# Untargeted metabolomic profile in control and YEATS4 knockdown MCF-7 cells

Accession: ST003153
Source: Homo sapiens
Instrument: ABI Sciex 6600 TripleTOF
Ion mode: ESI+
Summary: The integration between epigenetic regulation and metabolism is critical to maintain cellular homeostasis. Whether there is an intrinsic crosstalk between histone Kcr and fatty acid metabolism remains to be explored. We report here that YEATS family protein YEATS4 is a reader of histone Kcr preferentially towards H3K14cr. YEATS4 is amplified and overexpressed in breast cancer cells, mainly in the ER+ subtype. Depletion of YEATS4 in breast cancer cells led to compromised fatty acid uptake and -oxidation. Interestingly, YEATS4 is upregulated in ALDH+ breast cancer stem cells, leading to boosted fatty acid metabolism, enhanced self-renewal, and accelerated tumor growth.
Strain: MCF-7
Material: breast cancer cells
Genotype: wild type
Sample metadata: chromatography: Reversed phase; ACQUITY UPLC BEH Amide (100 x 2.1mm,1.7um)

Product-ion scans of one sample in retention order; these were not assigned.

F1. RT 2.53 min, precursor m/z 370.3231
#1 60.0816 <11>
#2 85.0328 <100>
#3 97.0686 <4>
#4 107.0901 <4>
#5 109.1065 <4>
#6 121.1059 <7>
#7 135.1212 <4>
#8 137.0689 <4>
#9 144.1036 <4>
#10 191.1805 <4>
#11 255.1711 <4>
#12 311.2268 <4>

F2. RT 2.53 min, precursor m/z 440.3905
#1 60.0827 <5>
#2 85.0302 <73>
#3 136.0638 <30>
#4 144.1053 <7>
#5 166.0013 <5>
#6 267.2793 <5>
#7 289.0525 <9>
#8 369.3083 <13>
#9 381.3065 <5>
#10 412.0997 <5>
#11 427.7018 <5>
#12 428.3910 <100>
#13 440.3852 <36>

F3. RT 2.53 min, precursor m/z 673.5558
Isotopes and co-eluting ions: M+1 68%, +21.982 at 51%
#1 85.0289 <5>
#2 136.0670 <5>
#3 184.0793 <100>
#4 440.3793 <5>
#5 456.3740 <5>
#6 538.5734 <5>
#7 596.4644 <5>
#8 673.5583 <13>

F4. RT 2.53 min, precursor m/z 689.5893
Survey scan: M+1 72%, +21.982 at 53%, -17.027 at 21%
#1 184.0774 <100>

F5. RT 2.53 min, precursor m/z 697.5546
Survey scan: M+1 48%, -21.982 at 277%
#1 86.1014 <5>
#2 144.1222 <3>
#3 184.0755 <4>
#4 293.0012 <3>
#5 329.8671 <3>
#6 416.9238 <3>
#7 453.1373 <3>
#8 514.4729 <12>
#9 611.6030 <3>
#10 636.4860 <3>
#11 638.4695 <43>
#12 646.7488 <3>
#13 689.6027 <3>
#14 697.5602 <100>

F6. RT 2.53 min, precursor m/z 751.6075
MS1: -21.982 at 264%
#1 84.9059 <5>
#2 88.0713 <2>
#3 140.8443 <2>
#4 145.8805 <2>
#5 160.9540 <2>
#6 184.0812 <7>
#7 212.9438 <2>
#8 476.8552 <5>
#9 514.4888 <7>
#10 568.5310 <7>
#11 638.4730 <12>
#12 692.5213 <32>
#13 697.5453 <22>
#14 751.6061 <100>

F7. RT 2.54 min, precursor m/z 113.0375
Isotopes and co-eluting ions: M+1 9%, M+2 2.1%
#1 40.0188 <35>
#2 42.0351 <37>
#3 43.0194 <57>
#4 44.0150 <7>
#5 53.0027 <11>
#6 68.0150 <14>
#7 70.0290 <97>
#8 95.0301 <14>
#9 96.0108 <100>
#10 113.0373 <18>

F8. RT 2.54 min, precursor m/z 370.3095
#1 60.0816 <18>
#2 85.0302 <100>
#3 113.0388 <29>
#4 370.3083 <24>

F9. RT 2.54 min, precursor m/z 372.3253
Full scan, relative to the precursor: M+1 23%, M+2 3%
#1 60.0816 <8>
#2 85.0302 <100>
#3 313.2507 <5>
#4 372.3259 <16>

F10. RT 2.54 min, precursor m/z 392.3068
#1 44.0505 <57>
#2 60.0838 <8>
#3 71.0879 <5>
#4 85.0302 <100>
#5 114.9790 <5>
#6 123.1171 <5>
#7 136.0654 <5>
#8 142.0377 <5>
#9 145.0990 <5>
#10 149.0256 <5>
#11 211.2164 <10>
#12 313.2483 <13>
#13 372.3259 <59>

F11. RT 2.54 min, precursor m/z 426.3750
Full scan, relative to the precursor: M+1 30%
#1 60.0816 <13>
#2 85.0302 <100>
#3 367.2964 <6>
#4 426.3746 <93>

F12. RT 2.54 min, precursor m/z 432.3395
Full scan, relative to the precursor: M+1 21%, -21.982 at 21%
#1 60.0816 <10>
#2 85.0302 <34>
#3 86.1001 <5>
#4 125.0033 <5>
#5 184.0774 <10>
#6 367.3098 <6>
#7 426.3775 <100>

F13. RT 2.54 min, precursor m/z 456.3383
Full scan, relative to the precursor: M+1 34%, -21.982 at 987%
#1 86.1001 <14>
#2 397.2634 <100>
#3 432.3444 <6>
#4 456.3409 <18>

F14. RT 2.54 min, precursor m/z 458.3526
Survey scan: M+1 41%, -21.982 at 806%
#1 86.1001 <18>
#2 136.0638 <25>
#3 146.9876 <7>
#4 345.1038 <7>
#5 392.0148 <7>
#6 397.2662 <44>
#7 398.2725 <7>
#8 399.2828 <100>
#9 456.3350 <14>
#10 458.3546 <29>

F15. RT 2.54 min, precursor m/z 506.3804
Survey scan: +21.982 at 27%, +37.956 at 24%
#1 49.9757 <1>
#2 60.0816 <1>
#3 71.0524 <1>
#4 86.1001 <6>
#5 104.1108 <23>
#6 125.0064 <3>
#7 166.0701 <4>
#8 181.0374 <3>
#9 184.0831 <7>
#10 240.1076 <11>
#11 365.2845 <3>
#12 399.2800 <6>
#13 458.3697 <4>
#14 506.3765 <100>

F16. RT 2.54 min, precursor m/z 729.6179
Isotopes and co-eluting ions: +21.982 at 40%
#1 86.0988 <4>
#2 104.1108 <6>
#3 125.0064 <4>
#4 184.0793 <56>
#5 194.8983 <4>
#6 508.3930 <100>
#7 670.5381 <4>
#8 711.6051 <4>
#9 729.6266 <34>

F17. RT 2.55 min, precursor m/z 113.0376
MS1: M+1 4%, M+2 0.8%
#1 40.0188 <31>
#2 42.0360 <29>
#3 43.0194 <17>
#4 44.0141 <6>
#5 53.0047 <18>
#6 68.0150 <26>
#7 70.0302 <92>
#8 80.0513 <5>
#9 95.0302 <13>
#10 96.0109 <100>
#11 113.0403 <19>

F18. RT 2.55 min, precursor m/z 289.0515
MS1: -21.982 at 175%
#1 70.0325 <67>
#2 84.0830 <33>
#3 87.9803 <100>
#4 95.0219 <33>
#5 96.0122 <67>
#6 113.0373 <67>
#7 114.8962 <67>
#8 115.1253 <33>
#9 122.0792 <33>
#10 136.0605 <33>
#11 148.8730 <33>
#12 149.1732 <33>
#13 171.7909 <33>
#14 222.0965 <33>

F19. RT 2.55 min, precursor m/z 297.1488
#1 81.0477 <8>
#2 120.0812 <11>
#3 122.0776 <14>
#4 123.0812 <100>
#5 124.0874 <24>
#6 144.0497 <35>
#7 154.0512 <6>
#8 175.0723 <6>
#9 181.1150 <6>
#10 210.0783 <6>
#11 238.1127 <11>
#12 280.1149 <6>

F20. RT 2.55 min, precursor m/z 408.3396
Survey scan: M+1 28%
#1 60.0827 <9>
#2 71.0749 <2>
#3 86.0988 <38>
#4 125.0017 <37>
#5 166.0648 <2>
#6 184.0813 <38>
#7 408.3396 <100>

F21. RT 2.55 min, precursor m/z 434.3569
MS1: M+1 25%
#1 60.0827 <5>
#2 71.0737 <1>
#3 86.0988 <14>
#4 125.0033 <15>
#5 166.0684 <1>
#6 184.0775 <15>
#7 408.3340 <1>
#8 434.3572 <100>

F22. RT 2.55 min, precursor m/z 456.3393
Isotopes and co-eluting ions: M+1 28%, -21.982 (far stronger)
#1 86.1002 <8>
#2 125.0064 <5>
#3 184.0794 <8>
#4 397.2579 <17>
#5 434.3543 <100>
#6 456.3411 <5>

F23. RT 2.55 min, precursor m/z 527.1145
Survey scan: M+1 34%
#1 44.0514 <11>
#2 82.1178 <11>
#3 86.0962 <11>
#4 98.9972 <11>
#5 103.1409 <11>
#6 136.0638 <33>
#7 150.9792 <11>
#8 223.0169 <22>
#9 263.0252 <22>
#10 283.0297 <55>
#11 395.0621 <100>
#12 397.2607 <68>
#13 456.3501 <55>
#14 527.1220 <22>

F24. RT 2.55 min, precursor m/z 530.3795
#1 71.0867 <8>
#2 86.0988 <16>
#3 98.9860 <8>
#4 111.1328 <4>
#5 113.1344 <8>
#6 114.0391 <4>
#7 136.0704 <12>
#8 142.0210 <4>
#9 145.0770 <4>
#10 146.9893 <4>
#11 149.0291 <16>
#12 304.1961 <8>
#13 395.0621 <8>
#14 471.3045 <100>

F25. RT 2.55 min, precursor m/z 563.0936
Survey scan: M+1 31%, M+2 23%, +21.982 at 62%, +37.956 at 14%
#1 223.0085 <15>
#2 253.0138 <8>
#3 283.0320 <15>
#4 319.0054 <29>
#5 367.0756 <8>
#6 394.0683 <8>
#7 395.0649 <100>
#8 413.0875 <8>
#9 471.3015 <15>
#10 527.1155 <54>
#11 530.3989 <8>
#12 545.1260 <8>

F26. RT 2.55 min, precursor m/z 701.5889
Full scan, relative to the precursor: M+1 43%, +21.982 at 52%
#1 184.0794 <100>
#2 701.5898 <16>

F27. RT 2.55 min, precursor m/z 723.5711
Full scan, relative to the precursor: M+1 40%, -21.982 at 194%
#1 86.0975 <3>
#2 184.0794 <82>
#3 540.5027 <5>
#4 664.4891 <26>
#5 683.5673 <4>
#6 701.5898 <29>
#7 723.5731 <100>

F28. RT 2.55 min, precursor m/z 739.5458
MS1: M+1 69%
#1 86.0988 <7>
#2 540.4897 <15>
#3 556.4554 <7>
#4 664.4927 <45>
#5 680.4587 <34>
#6 723.5731 <95>
#7 739.5492 <100>

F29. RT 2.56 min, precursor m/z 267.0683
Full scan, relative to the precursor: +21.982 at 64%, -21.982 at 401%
#1 71.8757 <25>
#2 85.1015 <25>
#3 98.9874 <25>
#4 130.1685 <25>
#5 135.0281 <25>
#6 136.0638 <100>
#7 137.0739 <25>
#8 165.9688 <21>
#9 166.8608 <21>
#10 167.0932 <21>
#11 167.8279 <21>
#12 176.1171 <25>
#13 223.9854 <25>
#14 249.0970 <25>

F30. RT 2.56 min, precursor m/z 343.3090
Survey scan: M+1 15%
#1 98.9245 <4>
#2 183.1805 <5>
#3 240.2405 <100>

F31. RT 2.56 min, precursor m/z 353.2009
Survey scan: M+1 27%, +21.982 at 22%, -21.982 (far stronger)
#1 52.0341 <7>
#2 67.0541 <7>
#3 102.0164 <7>
#4 130.0419 <7>
#5 136.0605 <15>
#6 144.0547 <7>
#7 150.9585 <7>
#8 181.0393 <7>
#9 198.9332 <7>
#10 231.1040 <7>
#11 232.8850 <7>
#12 240.2427 <60>
#13 249.2145 <15>
#14 275.2229 <100>

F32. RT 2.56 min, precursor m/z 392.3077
#1 42.0333 <5>
#2 44.0496 <100>
#3 98.9860 <5>
#4 125.0740 <8>
#5 136.0654 <11>
#6 142.0310 <11>
#7 149.0256 <11>
#8 150.0309 <8>
#9 257.1302 <5>
#10 275.2205 <5>

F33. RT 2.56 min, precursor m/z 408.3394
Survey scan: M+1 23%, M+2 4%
#1 60.0816 <8>
#2 71.0749 <2>
#3 86.0975 <28>
#4 125.0033 <31>
#5 166.0648 <2>
#6 184.0794 <31>
#7 408.3368 <100>

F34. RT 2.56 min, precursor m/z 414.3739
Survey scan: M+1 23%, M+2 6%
#1 60.0816 <24>
#2 71.0879 <4>
#3 85.0316 <100>
#4 86.0975 <7>
#5 125.0033 <6>
#6 136.0638 <12>
#7 144.1104 <4>
#8 184.0832 <4>
#9 253.2598 <4>
#10 279.1044 <17>
#11 355.3000 <16>
#12 371.2474 <12>
#13 408.3396 <56>
#14 414.3710 <70>

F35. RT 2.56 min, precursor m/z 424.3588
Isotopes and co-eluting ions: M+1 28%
#1 43.0553 <4>
#2 60.0816 <27>
#3 67.0530 <4>
#4 69.0738 <10>
#5 81.0730 <4>
#6 83.0860 <6>
#7 85.0303 <100>
#8 95.0959 <4>
#9 97.1004 <6>
#10 109.1080 <4>
#11 111.1195 <4>
#12 144.1070 <8>
#13 414.3738 <11>
#14 424.3574 <96>

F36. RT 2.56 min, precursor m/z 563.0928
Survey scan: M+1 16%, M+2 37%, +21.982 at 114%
#1 104.1080 <8>
#2 223.0106 <8>
#3 263.0161 <8>
#4 283.0344 <10>
#5 319.0079 <12>
#6 395.0677 <37>
#7 508.3931 <100>
#8 527.1188 <20>

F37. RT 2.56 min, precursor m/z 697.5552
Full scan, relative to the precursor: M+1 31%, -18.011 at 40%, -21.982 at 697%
#1 86.0988 <12>
#2 131.0567 <6>
#3 146.9842 <12>
#4 172.9681 <6>
#5 184.0794 <12>
#6 253.9043 <6>
#7 309.2343 <6>
#8 310.7634 <6>
#9 311.3038 <6>
#10 395.0677 <12>
#11 514.4921 <12>
#12 527.1027 <12>
#13 638.4767 <71>
#14 697.5530 <100>

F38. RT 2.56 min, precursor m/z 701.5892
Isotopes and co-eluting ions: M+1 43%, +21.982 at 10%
#1 184.0794 <100>
#2 701.5898 <17>

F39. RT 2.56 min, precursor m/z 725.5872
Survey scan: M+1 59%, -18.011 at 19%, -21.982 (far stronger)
#1 184.0794 <100>
#2 666.5229 <9>
#3 701.5898 <36>
#4 725.5856 <32>

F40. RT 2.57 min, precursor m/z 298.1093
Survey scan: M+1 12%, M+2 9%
#1 70.0313 <11>
#2 96.0094 <4>
#3 113.0372 <100>
#4 136.0670 <29>

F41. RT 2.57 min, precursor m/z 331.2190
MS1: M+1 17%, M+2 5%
#1 76.0217 <6>
#2 81.0704 <10>
#3 87.0285 <6>
#4 95.0890 <8>
#5 97.0117 <16>
#6 132.0140 <7>
#7 137.0474 <9>
#8 210.1922 <100>
#9 225.1373 <7>
#10 240.1859 <6>
#11 251.1550 <24>
#12 268.1852 <78>
#13 286.1994 <30>
#14 314.1915 <18>

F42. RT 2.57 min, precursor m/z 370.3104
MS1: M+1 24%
#1 60.0827 <11>
#2 85.0289 <100>
#3 97.0131 <4>
#4 144.1035 <9>
#5 210.1943 <31>
#6 251.1594 <5>
#7 268.1875 <15>
#8 286.1923 <9>
#9 311.2292 <5>
#10 314.2015 <6>
#11 370.3109 <23>

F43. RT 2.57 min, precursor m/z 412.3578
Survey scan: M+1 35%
#1 60.0816 <12>
#2 85.0315 <100>
#3 95.0876 <6>
#4 121.1059 <6>
#5 144.1069 <6>
#6 241.1583 <6>
#7 269.1849 <6>
#8 303.3680 <6>
#9 353.2867 <9>
#10 370.3081 <12>
#11 412.3591 <59>

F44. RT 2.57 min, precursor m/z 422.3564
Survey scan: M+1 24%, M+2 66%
#1 60.0859 <4>
#2 85.0302 <4>
#3 86.0988 <24>
#4 125.0048 <25>
#5 144.1052 <2>
#6 166.0719 <2>
#7 179.1118 <2>
#8 184.0792 <26>
#9 223.1343 <2>
#10 412.3591 <5>
#11 416.7428 <2>
#12 422.3589 <100>

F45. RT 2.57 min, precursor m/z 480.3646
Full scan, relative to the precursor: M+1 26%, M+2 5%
#1 71.0748 <2>
#2 86.0975 <11>
#3 104.1093 <25>
#4 125.0032 <3>
#5 166.0737 <1>
#6 181.0316 <5>
#7 184.0811 <6>
#8 240.1053 <7>
#9 308.3055 <11>
#10 422.3560 <5>
#11 480.3661 <100>

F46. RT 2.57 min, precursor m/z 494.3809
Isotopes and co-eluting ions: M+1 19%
#1 44.0542 <5>
#2 86.0988 <7>
#3 104.1079 <37>
#4 105.0737 <3>
#5 125.0032 <3>
#6 181.0297 <21>
#7 184.0831 <5>
#8 240.1140 <8>
#9 308.3154 <5>
#10 322.3624 <12>
#11 340.3736 <5>
#12 476.3671 <5>
#13 480.3692 <58>
#14 494.3863 <100>

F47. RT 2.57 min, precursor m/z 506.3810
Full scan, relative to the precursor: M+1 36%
#1 60.0805 <1>
#2 81.0717 <1>
#3 86.1001 <13>
#4 104.1093 <16>
#5 125.0032 <2>
#6 151.0499 <1>
#7 152.0603 <1>
#8 155.0312 <1>
#9 166.0665 <2>
#10 181.0297 <3>
#11 184.0811 <3>
#12 240.1118 <5>
#13 494.3770 <5>
#14 506.3825 <100>

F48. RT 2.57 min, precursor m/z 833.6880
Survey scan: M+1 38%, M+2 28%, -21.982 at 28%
#1 184.0811 <100>
#2 703.6046 <40>
#3 833.6873 <9>

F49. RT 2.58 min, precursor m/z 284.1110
#1 119.0362 <6>
#2 136.0686 <100>
#3 148.0646 <8>
#4 192.0598 <6>
#5 266.0972 <8>

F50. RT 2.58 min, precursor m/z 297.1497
#1 81.0476 <8>
#2 120.0827 <20>
#3 122.0729 <16>
#4 123.0811 <100>
#5 124.0888 <34>
#6 136.0703 <12>
#7 144.0529 <34>
#8 154.0493 <12>
#9 160.0513 <8>
#10 205.1273 <8>
#11 238.1147 <8>

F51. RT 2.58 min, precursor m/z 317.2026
#1 93.0729 <12>
#2 95.0863 <12>
#3 97.0159 <18>
#4 117.0725 <12>
#5 123.0858 <12>
#6 133.1095 <12>
#7 147.0863 <37>
#8 177.1330 <18>
#9 196.1755 <59>
#10 220.1778 <18>
#11 237.1355 <24>
#12 254.1662 <100>
#13 272.1815 <30>
#14 300.1747 <18>

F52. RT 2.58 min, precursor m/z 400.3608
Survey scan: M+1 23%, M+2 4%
#1 60.0816 <8>
#2 85.0315 <100>
#3 341.2842 <8>
#4 400.3589 <38>

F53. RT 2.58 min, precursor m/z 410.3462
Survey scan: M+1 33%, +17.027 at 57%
#1 60.0805 <7>
#2 85.0302 <69>
#3 86.0988 <5>
#4 87.1032 <4>
#5 125.0095 <4>
#6 126.0045 <4>
#7 127.0114 <4>
#8 185.0855 <4>
#9 239.2437 <7>
#10 341.2842 <13>
#11 400.3589 <100>
#12 410.3496 <24>

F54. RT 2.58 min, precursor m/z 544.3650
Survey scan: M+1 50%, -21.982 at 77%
#1 86.0962 <4>
#2 104.1136 <6>
#3 184.0792 <100>
#4 240.1075 <6>
#5 308.3129 <4>
#6 480.3723 <74>
#7 544.3647 <6>

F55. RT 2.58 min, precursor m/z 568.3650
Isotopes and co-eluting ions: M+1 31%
#1 184.0811 <100>
#2 395.0674 <4>
#3 568.3598 <6>

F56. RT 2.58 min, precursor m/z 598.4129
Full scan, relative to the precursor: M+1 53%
#1 86.1027 <5>
#2 184.0811 <100>
#3 598.4187 <10>

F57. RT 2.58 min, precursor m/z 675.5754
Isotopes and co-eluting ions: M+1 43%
#1 184.0811 <100>
#2 675.5802 <10>

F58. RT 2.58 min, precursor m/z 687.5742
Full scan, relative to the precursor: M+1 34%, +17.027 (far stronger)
#1 184.0792 <100>
#2 675.5729 <15>
#3 687.5704 <7>

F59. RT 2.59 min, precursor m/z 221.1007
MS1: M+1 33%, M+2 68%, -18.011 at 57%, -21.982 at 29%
#1 42.0632 <17>
#2 46.0615 <17>
#3 46.9643 <17>
#4 48.9103 <17>
#5 49.9209 <17>
#6 82.0285 <20>
#7 83.0742 <20>
#8 88.9344 <20>
#9 130.0720 <80>
#10 132.0461 <60>
#11 157.0850 <40>
#12 158.0677 <100>
#13 175.0887 <20>
#14 186.0577 <20>

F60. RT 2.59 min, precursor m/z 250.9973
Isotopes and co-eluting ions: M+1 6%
#1 59.0511 <11>
#2 130.0320 <5>
#3 136.0651 <5>
#4 147.0605 <11>
#5 149.0270 <5>
#6 178.0354 <5>
#7 196.9693 <41>
#8 223.9807 <100>
#9 251.0009 <5>
